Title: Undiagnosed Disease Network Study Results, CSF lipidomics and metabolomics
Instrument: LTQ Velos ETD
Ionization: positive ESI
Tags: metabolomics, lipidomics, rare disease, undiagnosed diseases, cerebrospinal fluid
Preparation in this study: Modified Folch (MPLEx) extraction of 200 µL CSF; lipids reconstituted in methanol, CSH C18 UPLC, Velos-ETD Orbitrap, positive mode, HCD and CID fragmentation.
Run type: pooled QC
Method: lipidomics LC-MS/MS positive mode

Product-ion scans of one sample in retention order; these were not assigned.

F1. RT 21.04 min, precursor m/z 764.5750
184.042 (29) | 378.248 (93) | 387.352 (57) | 404.380 (22) | 663.585 (100) | 679.177 (16) |
704.332 (21) | 720.680 (13) | 746.447 (74) | 747.503 (45)

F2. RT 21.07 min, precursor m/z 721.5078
385.147 (33) | 479.567 (33) | 481.441 (33) | 504.728 (43) | 591.674 (32) | 621.428 (45) |
661.359 (48) | 663.758 (100) | 703.381 (57) | 719.861 (46)

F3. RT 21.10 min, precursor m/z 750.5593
125.001 (4) | 153.893 (3) | 184.074 (100) | 185.078 (16) | 209.989 (4) | 458.348 (4) |
495.259 (4) | 515.787 (4) | 551.325 (5) | 635.621 (4)

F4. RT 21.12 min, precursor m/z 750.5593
184.206 (100) | 185.100 (20) | 609.689 (36) | 625.656 (22) | 626.674 (20) | 663.669 (25) |
690.649 (17) | 692.622 (18) | 707.673 (24) | 732.627 (57)

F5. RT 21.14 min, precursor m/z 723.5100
184.166 (20) | 309.216 (6) | 598.768 (12) | 599.684 (15) | 625.577 (18) | 663.366 (58) |
664.496 (79) | 665.417 (12) | 705.530 (100) | 706.518 (72)

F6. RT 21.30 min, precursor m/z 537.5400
253.265 (2) | 254.249 (6) | 271.275 (4) | 281.296 (41) | 282.280 (100) | 299.307 (83) |
309.327 (2) | 310.311 (5) | 327.338 (5) | 537.538 (10)

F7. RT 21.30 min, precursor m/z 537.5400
253.266 (5) | 254.246 (1) | 271.243 (2) | 281.343 (100) | 282.262 (16) | 299.310 (31) |
309.348 (7) | 327.330 (1) | 519.521 (11)

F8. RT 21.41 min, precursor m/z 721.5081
184.055 (100) | 185.093 (11) | 591.294 (2) | 633.434 (2) | 660.797 (2) | 661.469 (5) |
663.355 (5) | 685.362 (2) | 703.330 (8) | 721.502 (54)

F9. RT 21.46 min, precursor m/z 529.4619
149.045 (7) | 167.062 (7) | 203.100 (3) | 219.175 (15) | 259.164 (6) | 357.402 (4) |
399.315 (27) | 417.315 (100) | 473.390 (5) | 487.438 (26)

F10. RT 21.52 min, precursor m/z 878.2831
207.059 (1) | 237.070 (16) | 311.098 (2) | 355.047 (1) | 371.092 (1) | 533.118 (2) |
607.121 (4) | 828.344 (11) | 829.209 (100)

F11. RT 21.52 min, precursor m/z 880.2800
163.061 (4) | 207.031 (1) | 207.069 (2) | 223.064 (3) | 237.080 (100) | 238.080 (26) |
239.076 (22) | 311.099 (5) | 312.101 (2) | 313.096 (2)

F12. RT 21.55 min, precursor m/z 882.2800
163.061 (5) | 223.065 (4) | 237.080 (100) | 238.080 (44) | 239.076 (58) | 240.078 (11) |
241.073 (3) | 311.098 (4) | 312.099 (3) | 313.096 (5)

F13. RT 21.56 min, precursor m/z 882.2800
237.086 (6) | 238.110 (3) | 239.083 (4) | 609.210 (1) | 611.256 (1) | 831.301 (2) |
832.544 (15) | 833.290 (100)

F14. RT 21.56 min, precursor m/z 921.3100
492.351 (32) | 621.555 (100) | 818.772 (47) | 835.855 (41) | 836.744 (46) | 861.065 (88) |
861.764 (51) | 902.806 (41) | 903.628 (99) | 904.867 (42)

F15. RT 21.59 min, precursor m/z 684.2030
149.045 (26) | 221.085 (45) | 225.043 (25) | 281.052 (17) | 285.010 (16) | 341.019 (100) |
355.071 (64) | 359.029 (66) | 400.985 (15) | 429.090 (38)

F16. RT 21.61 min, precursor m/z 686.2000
149.045 (55) | 221.085 (69) | 341.018 (91) | 342.019 (52) | 343.016 (100) | 355.070 (54) |
357.068 (70) | 359.029 (58) | 361.027 (67) | 431.087 (46)

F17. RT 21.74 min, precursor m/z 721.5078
116.010 (8) | 132.835 (8) | 184.074 (100) | 185.077 (19) | 266.327 (8) | 266.913 (8) |
375.154 (8) | 387.152 (8) | 449.488 (9) | 521.330 (8)

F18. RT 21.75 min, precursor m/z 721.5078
184.114 (47) | 591.545 (20) | 661.594 (100) | 663.151 (42) | 665.451 (34) | 685.683 (34) |
689.059 (22) | 702.681 (22) | 703.527 (99) | 704.506 (42)

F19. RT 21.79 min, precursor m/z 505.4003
108.933 (54) | 139.013 (44) | 151.835 (43) | 163.014 (53) | 183.842 (44) | 184.072 (54) |
273.799 (41) | 326.890 (46) | 376.176 (68) | 447.286 (100)

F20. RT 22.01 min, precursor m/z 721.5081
172.792 (12) | 184.073 (100) | 225.249 (16) | 281.880 (13) | 347.248 (14) | 365.191 (14) |
494.423 (14) | 504.918 (13) | 553.599 (14) | 580.539 (35)

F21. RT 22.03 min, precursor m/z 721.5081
465.438 (11) | 579.686 (19) | 580.607 (100) | 636.519 (12) | 661.455 (18) | 663.454 (18) |
665.414 (14) | 675.015 (18) | 703.309 (29) | 704.057 (27)

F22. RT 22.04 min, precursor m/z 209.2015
100.095 (21) | 139.095 (42) | 148.977 (79) | 151.126 (10) | 152.109 (40) | 153.114 (11) |
167.060 (48) | 167.954 (4) | 182.228 (68) | 191.050 (100)

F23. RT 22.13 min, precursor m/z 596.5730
167.007 (76) | 200.812 (77) | 239.881 (81) | 247.826 (71) | 315.668 (72) | 346.884 (89) |
409.072 (76) | 457.418 (78) | 465.950 (100) | 596.568 (73)

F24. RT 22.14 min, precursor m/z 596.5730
467.399 (22) | 523.445 (27) | 535.766 (9) | 536.538 (9) | 537.270 (10) | 538.334 (11) |
577.449 (15) | 578.469 (22) | 579.466 (100) | 587.968 (8)

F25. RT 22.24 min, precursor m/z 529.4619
149.041 (7) | 167.081 (8) | 205.090 (3) | 219.181 (15) | 259.276 (5) | 357.316 (3) |
399.287 (27) | 417.299 (100) | 473.383 (4) | 487.414 (27)

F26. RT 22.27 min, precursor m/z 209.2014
124.165 (8) | 135.149 (2) | 139.179 (18) | 148.980 (34) | 151.138 (4) | 152.152 (17) |
163.210 (5) | 167.042 (18) | 191.127 (44) | 209.200 (100)

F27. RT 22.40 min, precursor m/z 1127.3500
709.363 (43) | 1042.332 (100) | 1066.961 (71) | 1069.639 (51) | 1094.903 (43) | 1095.743 (41) |
1097.140 (49) | 1098.016 (68) | 1109.096 (98) | 1109.935 (39)

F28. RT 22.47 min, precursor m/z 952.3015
237.140 (19) | 311.151 (3) | 355.104 (2) | 371.108 (1) | 533.172 (1) | 607.129 (4) |
681.166 (8) | 902.304 (15) | 903.247 (100) | 903.959 (5)

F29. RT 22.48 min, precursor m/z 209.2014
100.128 (25) | 124.147 (18) | 139.138 (55) | 149.076 (84) | 152.145 (39) | 153.168 (19) |
167.202 (57) | 182.198 (97) | 191.210 (100) | 192.242 (21)

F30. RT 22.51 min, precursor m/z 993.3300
723.724 (13) | 874.575 (14) | 907.833 (18) | 908.729 (14) | 932.889 (32) | 935.666 (68) |
956.841 (16) | 974.697 (23) | 975.745 (100) | 976.800 (49)

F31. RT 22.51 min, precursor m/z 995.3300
728.482 (39) | 732.952 (42) | 741.619 (77) | 933.243 (34) | 935.673 (65) | 936.740 (94) |
963.987 (35) | 976.952 (74) | 977.931 (100) | 986.073 (44)

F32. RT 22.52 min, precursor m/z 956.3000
237.084 (6) | 238.132 (3) | 239.104 (4) | 683.250 (2) | 685.354 (2) | 906.242 (14) |
907.327 (100)

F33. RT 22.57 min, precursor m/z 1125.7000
899.440 (23) | 955.531 (91) | 1011.578 (100) | 1040.591 (2) | 1065.707 (3) | 1067.096 (5) |
1067.707 (38) | 1095.445 (2) | 1107.755 (5) | 1108.864 (8)

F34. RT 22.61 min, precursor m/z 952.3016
237.056 (14) | 311.029 (2) | 371.187 (1) | 607.131 (3) | 681.219 (4) | 901.675 (2) |
902.634 (16) | 903.238 (100)

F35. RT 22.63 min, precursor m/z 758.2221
149.045 (56) | 221.085 (47) | 225.044 (26) | 281.052 (100) | 299.062 (62) | 341.019 (71) |
355.071 (44) | 359.030 (45) | 415.038 (54) | 429.090 (18)

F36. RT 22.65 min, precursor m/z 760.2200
149.045 (81) | 221.085 (50) | 281.052 (100) | 282.052 (42) | 283.049 (41) | 299.062 (60) |
341.018 (57) | 343.017 (35) | 359.029 (37) | 417.035 (37)

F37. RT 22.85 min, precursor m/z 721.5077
98.062 (31) | 126.903 (37) | 142.179 (36) | 160.207 (35) | 184.074 (100) | 203.086 (37) |
274.876 (36) | 340.259 (36) | 387.130 (53)

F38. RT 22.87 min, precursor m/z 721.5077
465.459 (22) | 551.506 (22) | 636.473 (23) | 645.494 (17) | 647.647 (23) | 661.526 (73) |
663.499 (40) | 685.574 (24) | 702.910 (25) | 703.704 (100)

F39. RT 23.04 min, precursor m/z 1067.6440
590.757 (1) | 787.332 (18) | 843.396 (85) | 899.458 (100) | 955.520 (95) | 1011.586 (17) |
1067.638 (2)

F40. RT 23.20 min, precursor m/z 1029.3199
237.029 (8) | 238.042 (3) | 239.022 (3) | 683.187 (2) | 756.336 (1) | 757.202 (3) |
758.253 (3) | 978.758 (20) | 979.515 (76) | 980.275 (100)

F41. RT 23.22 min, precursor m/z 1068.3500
503.229 (3) | 787.505 (2) | 843.832 (2) | 926.643 (2) | 956.619 (16) | 983.390 (3) |
1011.688 (9) | 1012.706 (100) | 1013.871 (2) | 1049.806 (2)

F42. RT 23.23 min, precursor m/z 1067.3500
899.524 (1) | 955.656 (12) | 1011.595 (100) | 1048.747 (1)

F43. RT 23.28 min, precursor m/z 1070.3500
624.832 (16) | 691.505 (17) | 759.721 (17) | 761.704 (23) | 762.343 (16) | 868.507 (25) |
1011.767 (56) | 1013.638 (51) | 1014.699 (100) | 1052.826 (76)

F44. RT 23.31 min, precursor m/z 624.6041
310.159 (24) | 358.367 (23) | 536.251 (26) | 540.312 (29) | 564.527 (94) | 566.192 (26) |
568.381 (38) | 606.562 (100) | 607.555 (24) | 615.781 (92)

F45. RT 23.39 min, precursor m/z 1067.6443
843.398 (3) | 899.458 (21) | 955.520 (100) | 1011.584 (12) | 1067.641 (1)

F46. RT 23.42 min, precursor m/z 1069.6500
844.402 (1) | 845.402 (3) | 900.461 (8) | 901.465 (21) | 955.529 (2) | 956.525 (26) |
957.526 (100) | 1012.590 (1) | 1013.591 (14) | 1069.646 (1)

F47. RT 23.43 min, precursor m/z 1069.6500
956.692 (3) | 957.638 (12) | 1013.066 (30) | 1013.723 (100) | 1014.734 (3)

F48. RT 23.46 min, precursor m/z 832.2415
149.045 (31) | 221.085 (51) | 225.044 (18) | 281.052 (51) | 285.010 (20) | 299.062 (33) |
341.019 (28) | 355.071 (100) | 359.030 (18) | 415.038 (24)

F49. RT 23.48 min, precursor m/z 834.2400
149.045 (57) | 184.074 (100) | 221.085 (63) | 225.043 (32) | 281.052 (63) | 285.011 (26) |
299.062 (35) | 355.071 (86) | 356.072 (49) | 357.069 (64)

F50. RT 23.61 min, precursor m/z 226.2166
127.157 (3) | 141.156 (63) | 165.212 (3) | 166.126 (100) | 167.187 (67) | 180.201 (7) |
184.205 (12) | 185.092 (3) | 193.194 (6) | 208.131 (54)

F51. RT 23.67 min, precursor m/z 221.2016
113.103 (8) | 133.097 (11) | 135.161 (12) | 161.105 (30) | 162.027 (50) | 165.208 (10) |
175.153 (29) | 179.162 (19) | 203.124 (100) | 204.219 (46)

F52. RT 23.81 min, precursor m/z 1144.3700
628.799 (37) | 760.692 (39) | 1070.994 (48) | 1086.678 (100) | 1094.058 (35) | 1099.938 (31) |
1104.590 (32) | 1108.718 (30) | 1126.002 (63) | 1127.794 (31)

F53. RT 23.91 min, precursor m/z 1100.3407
237.142 (6) | 682.250 (2) | 756.370 (3) | 829.164 (1) | 830.383 (5) | 1050.912 (5) |
1051.714 (22) | 1052.336 (100) | 1065.785 (2) | 1082.994 (3)

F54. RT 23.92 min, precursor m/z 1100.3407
237.133 (3) | 533.233 (1) | 607.312 (1) | 755.416 (3) | 829.262 (4) | 1037.425 (1) |
1040.519 (2) | 1049.601 (4) | 1051.290 (100) | 1082.787 (1)

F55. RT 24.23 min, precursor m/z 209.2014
121.125 (4) | 124.064 (20) | 149.079 (83) | 163.161 (5) | 167.071 (36) | 168.079 (4) |
181.139 (6) | 191.092 (100) | 192.157 (45) | 206.217 (11)

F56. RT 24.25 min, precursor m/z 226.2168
86.113 (94) | 100.053 (96) | 123.092 (16) | 140.114 (8) | 141.090 (57) | 150.184 (17) |
166.087 (100) | 167.126 (60) | 208.095 (34) | 209.173 (12)

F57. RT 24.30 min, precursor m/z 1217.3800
425.165 (56) | 771.473 (51) | 794.526 (61) | 868.827 (54) | 959.154 (100) | 1021.354 (85) |
1155.982 (52) | 1166.632 (66) | 1182.823 (66) | 1199.254 (78)

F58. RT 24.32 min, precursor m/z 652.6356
268.709 (13) | 337.234 (16) | 502.117 (22) | 558.568 (13) | 594.625 (33) | 596.589 (16) |
617.148 (18) | 634.671 (68) | 635.486 (100) | 644.151 (18)

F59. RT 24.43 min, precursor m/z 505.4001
429.344 (6) | 445.258 (16) | 446.347 (7) | 447.295 (11) | 469.945 (6) | 487.515 (34) |
488.474 (21) | 496.898 (34) | 497.501 (25) | 505.399 (100)

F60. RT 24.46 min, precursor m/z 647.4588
147.117 (1) | 189.165 (1) | 347.179 (5) | 385.231 (2) | 403.241 (1) | 441.293 (15) |
442.297 (3) | 591.399 (4) | 592.402 (1) | 647.461 (100)

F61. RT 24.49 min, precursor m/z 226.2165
86.120 (100) | 127.146 (3) | 141.123 (53) | 143.140 (3) | 152.110 (3) | 166.085 (93) |
168.190 (24) | 185.042 (4) | 208.181 (17) | 209.195 (15)

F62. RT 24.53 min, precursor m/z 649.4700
347.179 (5) | 348.182 (5) | 386.234 (2) | 404.244 (2) | 441.293 (8) | 442.297 (19) |
443.300 (5) | 592.402 (6) | 593.405 (3) | 649.467 (100)

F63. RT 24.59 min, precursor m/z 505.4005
252.997 (9) | 421.059 (6) | 445.122 (21) | 447.249 (19) | 448.260 (10) | 464.085 (6) |
469.566 (10) | 487.348 (47) | 488.380 (29) | 497.076 (100)

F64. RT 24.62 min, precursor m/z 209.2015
113.152 (5) | 124.080 (16) | 139.125 (47) | 149.035 (81) | 151.193 (6) | 166.095 (8) |
166.994 (46) | 182.197 (75) | 191.077 (100) | 192.222 (37)

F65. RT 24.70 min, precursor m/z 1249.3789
113.136 (5) | 223.064 (7) | 224.064 (6) | 237.080 (100) | 238.081 (19) | 239.077 (11) |
311.095 (7) | 586.669 (6) | 598.208 (5) | 754.914 (6)

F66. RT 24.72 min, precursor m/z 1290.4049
726.457 (24) | 905.448 (48) | 942.866 (24) | 1141.773 (35) | 1206.718 (29) | 1217.468 (30) |
1231.893 (100) | 1232.623 (24) | 1241.802 (88) | 1254.880 (22)

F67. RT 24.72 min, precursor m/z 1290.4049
1090.981 (57) | 1131.690 (34) | 1145.961 (52) | 1205.058 (48) | 1208.751 (35) | 1230.146 (43) |
1232.920 (32) | 1244.664 (83) | 1272.399 (37) | 1274.393 (100)

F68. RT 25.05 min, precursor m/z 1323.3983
149.045 (3) | 163.061 (5) | 207.070 (7) | 221.083 (3) | 223.064 (11) | 225.045 (5) |
237.080 (100) | 238.081 (16) | 239.076 (10) | 311.097 (4)

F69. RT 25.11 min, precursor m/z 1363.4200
1106.526 (23) | 1156.041 (18) | 1193.065 (25) | 1263.246 (31) | 1277.954 (20) | 1293.458 (23) |
1300.135 (33) | 1304.030 (100) | 1344.878 (79) | 1346.208 (44)

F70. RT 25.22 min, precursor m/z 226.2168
86.110 (41) | 100.077 (45) | 141.118 (21) | 150.139 (7) | 166.041 (38) | 167.160 (27) |
168.165 (8) | 208.204 (9) | 209.227 (5) | 226.219 (100)

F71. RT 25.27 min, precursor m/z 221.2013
133.107 (10) | 161.149 (34) | 162.011 (40) | 163.169 (13) | 165.098 (21) | 175.066 (32) |
179.170 (13) | 193.135 (24) | 203.248 (100) | 204.108 (48)

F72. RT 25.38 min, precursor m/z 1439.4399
554.557 (39) | 564.642 (53) | 1075.523 (29) | 1077.216 (40) | 1201.776 (35) | 1306.482 (52) |
1354.521 (23) | 1379.966 (42) | 1386.343 (85) | 1420.924 (100)

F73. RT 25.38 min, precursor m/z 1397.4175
207.069 (11) | 223.064 (16) | 225.044 (4) | 237.080 (100) | 238.080 (17) | 239.074 (6) |
247.291 (5) | 311.096 (5) | 467.322 (4) | 1315.232 (5)

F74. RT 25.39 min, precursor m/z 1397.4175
163.060 (4) | 207.069 (5) | 221.083 (4) | 223.064 (12) | 237.080 (100) | 238.080 (17) |
281.051 (5) | 311.097 (4) | 470.310 (3) | 732.330 (3)

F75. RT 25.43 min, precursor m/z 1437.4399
325.323 (22) | 1010.791 (40) | 1137.013 (19) | 1186.828 (26) | 1312.518 (21) | 1314.904 (20) |
1352.050 (31) | 1373.439 (37) | 1419.064 (32) | 1420.240 (100)

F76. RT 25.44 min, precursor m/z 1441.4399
506.346 (35) | 861.571 (29) | 1187.228 (33) | 1205.134 (34) | 1216.097 (50) | 1290.498 (30) |
1366.371 (71) | 1376.919 (31) | 1383.845 (32) | 1423.222 (100)

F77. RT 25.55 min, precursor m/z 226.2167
86.095 (100) | 100.077 (99) | 123.145 (17) | 150.076 (15) | 166.094 (83) | 167.129 (50) |
168.131 (20) | 184.225 (7) | 208.181 (31) | 209.208 (7)

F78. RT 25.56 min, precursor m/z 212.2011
58.087 (4) | 86.114 (100) | 123.125 (16) | 141.161 (42) | 152.193 (25) | 153.160 (14) |
154.155 (13) | 170.131 (6) | 194.212 (15) | 195.139 (11)

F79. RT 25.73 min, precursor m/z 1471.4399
1052.235 (2) | 1125.371 (2) | 1126.411 (3) | 1199.250 (4) | 1200.416 (10) | 1408.350 (2) |
1419.805 (2) | 1420.892 (17) | 1421.851 (55) | 1422.458 (100)

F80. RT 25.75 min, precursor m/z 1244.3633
659.798 (23) | 797.598 (37) | 997.852 (24) | 1113.575 (29) | 1159.680 (25) | 1185.871 (19) |
1198.221 (21) | 1203.976 (14) | 1209.562 (21) | 1226.930 (100)

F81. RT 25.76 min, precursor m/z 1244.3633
718.906 (13) | 803.104 (12) | 1112.959 (15) | 1184.076 (20) | 1184.680 (13) | 1191.666 (10) |
1196.653 (10) | 1224.321 (10) | 1226.095 (100) | 1227.079 (75)

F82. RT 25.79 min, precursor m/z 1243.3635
963.699 (6) | 989.023 (6) | 1093.760 (9) | 1111.073 (7) | 1183.227 (10) | 1207.831 (11) |
1218.905 (18) | 1222.342 (12) | 1225.127 (81) | 1226.014 (100)

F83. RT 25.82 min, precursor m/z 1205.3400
281.084 (52) | 355.105 (59) | 356.069 (48) | 429.038 (100) | 430.075 (76) | 431.031 (63) |
503.118 (61) | 505.109 (49) | 1187.108 (38) | 1188.190 (61)

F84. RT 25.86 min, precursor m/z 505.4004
206.141 (27) | 253.038 (11) | 419.843 (22) | 445.139 (36) | 446.042 (12) | 447.202 (20) |
487.427 (67) | 488.279 (40) | 496.802 (100) | 497.459 (29)

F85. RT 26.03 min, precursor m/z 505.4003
253.040 (52) | 281.151 (42) | 283.086 (65) | 417.139 (43) | 445.118 (42) | 447.258 (31) |
487.356 (76) | 488.284 (63) | 496.885 (100) | 497.486 (37)

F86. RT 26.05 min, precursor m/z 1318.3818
1118.722 (24) | 1243.890 (23) | 1246.892 (21) | 1258.847 (22) | 1259.672 (85) | 1261.398 (42) |
1283.091 (25) | 1288.070 (27) | 1301.340 (100) | 1303.178 (30)

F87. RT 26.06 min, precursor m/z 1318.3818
655.261 (51) | 752.769 (44) | 1051.864 (50) | 1191.197 (40) | 1228.973 (85) | 1260.087 (41) |
1267.879 (97) | 1280.584 (54) | 1300.603 (100) | 1301.812 (65)

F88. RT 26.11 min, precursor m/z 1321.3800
541.637 (35) | 964.699 (22) | 1056.999 (22) | 1105.508 (18) | 1156.296 (22) | 1257.690 (24) |
1261.467 (36) | 1303.280 (100) | 1304.312 (28) | 1312.918 (19)

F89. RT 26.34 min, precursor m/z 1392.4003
1054.771 (57) | 1175.115 (38) | 1232.530 (94) | 1308.064 (50) | 1324.873 (40) | 1328.142 (38) |
1330.447 (46) | 1347.949 (70) | 1350.047 (36) | 1375.234 (100)

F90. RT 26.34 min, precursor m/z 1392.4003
601.616 (31) | 755.450 (58) | 1074.476 (69) | 1332.738 (100) | 1334.649 (52) | 1346.168 (46) |
1352.463 (48) | 1357.653 (48) | 1374.099 (43) | 1375.281 (69)

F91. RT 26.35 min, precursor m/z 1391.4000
914.113 (33) | 1021.741 (31) | 1043.126 (28) | 1242.251 (33) | 1252.142 (21) | 1296.396 (33) |
1316.537 (22) | 1326.402 (100) | 1333.597 (27) | 1373.571 (31)

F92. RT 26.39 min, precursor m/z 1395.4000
816.427 (81) | 1008.770 (73) | 1125.852 (56) | 1143.964 (75) | 1159.883 (73) | 1245.695 (87) |
1310.225 (69) | 1339.255 (82) | 1348.257 (70) | 1377.734 (100)

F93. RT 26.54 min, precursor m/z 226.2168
86.114 (100) | 100.112 (88) | 123.132 (16) | 141.113 (60) | 150.183 (13) | 166.124 (70) |
167.174 (55) | 168.216 (15) | 208.185 (29) | 209.262 (12)

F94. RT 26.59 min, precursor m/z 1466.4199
669.534 (20) | 903.629 (17) | 1021.719 (25) | 1306.812 (34) | 1357.885 (41) | 1406.245 (35) |
1408.452 (42) | 1418.070 (17) | 1449.461 (29) | 1466.436 (100)

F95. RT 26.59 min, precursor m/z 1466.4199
1183.213 (16) | 1299.631 (18) | 1385.236 (12) | 1396.376 (27) | 1407.233 (26) | 1409.694 (17) |
1413.947 (13) | 1430.479 (14) | 1448.752 (100) | 1450.105 (20)

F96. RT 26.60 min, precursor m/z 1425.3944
341.110 (40) | 355.075 (88) | 356.053 (29) | 357.070 (15) | 429.084 (100) | 430.089 (39) |
431.090 (32) | 503.105 (55) | 504.158 (25) | 505.110 (21)

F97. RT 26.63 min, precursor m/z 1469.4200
516.365 (30) | 932.803 (22) | 1380.731 (36) | 1409.975 (39) | 1411.779 (32) | 1413.401 (24) |
1423.122 (23) | 1449.744 (23) | 1451.457 (100) | 1460.678 (22)

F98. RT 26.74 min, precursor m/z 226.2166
100.052 (100) | 123.145 (22) | 140.123 (9) | 141.086 (64) | 150.166 (18) | 166.070 (94) |
167.103 (48) | 168.182 (28) | 208.183 (30) | 209.124 (10)

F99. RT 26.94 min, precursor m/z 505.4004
252.992 (21) | 417.213 (6) | 422.970 (7) | 445.172 (14) | 446.230 (6) | 447.371 (12) |
487.442 (29) | 488.381 (26) | 496.960 (47) | 505.393 (100)

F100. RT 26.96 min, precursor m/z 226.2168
86.078 (97) | 100.084 (100) | 123.088 (18) | 141.149 (58) | 150.179 (13) | 166.072 (77) |
167.153 (60) | 168.206 (22) | 184.235 (11) | 208.101 (20)
